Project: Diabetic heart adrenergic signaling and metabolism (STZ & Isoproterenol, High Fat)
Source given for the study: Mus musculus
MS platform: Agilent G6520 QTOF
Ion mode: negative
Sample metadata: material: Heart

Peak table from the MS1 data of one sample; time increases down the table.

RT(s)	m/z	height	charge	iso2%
665	332.085	7.4e2	-	-
665	448.240	6.3e2	-	-
666	473.255	8.6e2	-	-
666	217.089	6.5e2	-	-
666	458.196	6.4e2	-	-
667	134.963	8.1e2	-	-
667	406.137	8.0e2	-	-
667	465.102	7.6e2	-	-
667	261.039	7.2e2	-	-
667	711.909	6.9e2	-	-
668	444.215	7.6e2	-	-
668	299.801	6.3e2	-	-
669	177.025	8.9e2	-	-
669	193.042	8.7e2	-	-
669	291.084	8.3e2	-	-
669	402.986	7.9e2	-	-
669	292.873	6.6e2	-	-
669	505.244	6.4e2	-	-
670	361.162	8.0e2	-	-
670	290.048	8.0e2	-	-
670	374.119	7.1e2	-	-
670	259.968	6.4e2	-	-
671	488.244	8.9e2	-	-
672	463.255	7.6e2	-	-
672	434.265	7.2e2	-	-
672	214.901	6.5e2	-	-
673	501.241	1.1e3	-	-
673	415.155	8.7e2	-	-
674	275.090	1.2e3	-	-
674	257.803	7.7e2	-	-
674	419.192	6.5e2	-	-
675	673.333	8.5e2	-	-
675	372.115	7.1e2	-	-
675	471.239	6.4e2	-	-
675	291.080	6.4e2	-	-
676	290.053	9.8e2	-	-
676	1009.962	6.9e2	-	-
677	288.052	1.2e3	-	-
677	214.900	1.0e3	-	-
677	517.251	9.8e2	-	-
677	431.158	8.2e2	-	-
677	262.990	6.8e2	-	-
678	501.237	1.0e3	-	-
678	520.087	7.9e2	-	-
678	198.943	7.6e2	-	-
678	423.072	7.6e2	-	-
678	346.072	7.6e2	-	-
678	475.257	7.2e2	-	-
679	445.190	8.4e2	-	-
679	490.253	7.8e2	-	-
679	637.311	6.5e2	-	-
680	250.967	1.2e3	-	-
680	515.250	1.1e3	-	-
680	671.309	6.7e2	-	-
681	458.198	7.0e2	-	-
681	268.887	6.7e2	-	-
681	361.166	6.6e2	-	-
682	316.045	1.0e3	-	-
682	346.080	7.8e2	-	-
682	372.108	7.4e2	-	-
683	435.260	7.8e2	-	-
684	529.257	9.0e2	-	-
684	445.201	8.7e2	-	-
684	527.253	7.3e2	-	-
684	1009.963	6.3e2	-	-
685	486.231	1.1e3	-	-
685	272.868	8.2e2	-	-
685	416.246	8.1e2	-	-
685	188.924	7.2e2	-	-
685	514.236	6.5e2	-	-
686	513.267	1.1e3	-	-
686	326.015	1.1e3	-	-
686	474.225	9.1e2	-	-
686	390.107	7.8e2	-	-
686	277.036	6.9e2	-	-
686	699.348	6.9e2	-	-
686	984.960	6.8e2	-	-
686	275.037	6.7e2	-	-
687	473.247	1.0e3	-	-
687	531.250	6.6e2	-	-
688	372.114	9.3e2	-	-
689	138.930	7.8e2	-	-
690	389.102	1.0e3	-	-
690	233.029	9.3e2	-	-
690	261.110	7.5e2	-	-
691	291.084	7.7e2	-	-
692	663.325	8.6e2	-	-
692	262.993	8.6e2	-	-
692	176.883	7.9e2	-	-
692	188.926	7.7e2	-	-
692	221.828	6.5e2	-	-
693	502.232	8.5e2	-	-
693	341.012	7.7e2	-	-
694	463.251	1.2e3	-	-
694	486.225	1.0e3	-	-
694	346.077	9.4e2	-	-
694	445.196	8.9e2	-	-
694	330.070	6.7e2	-	-
695	435.253	6.8e2	-	-
696	529.263	1.0e3	-	-
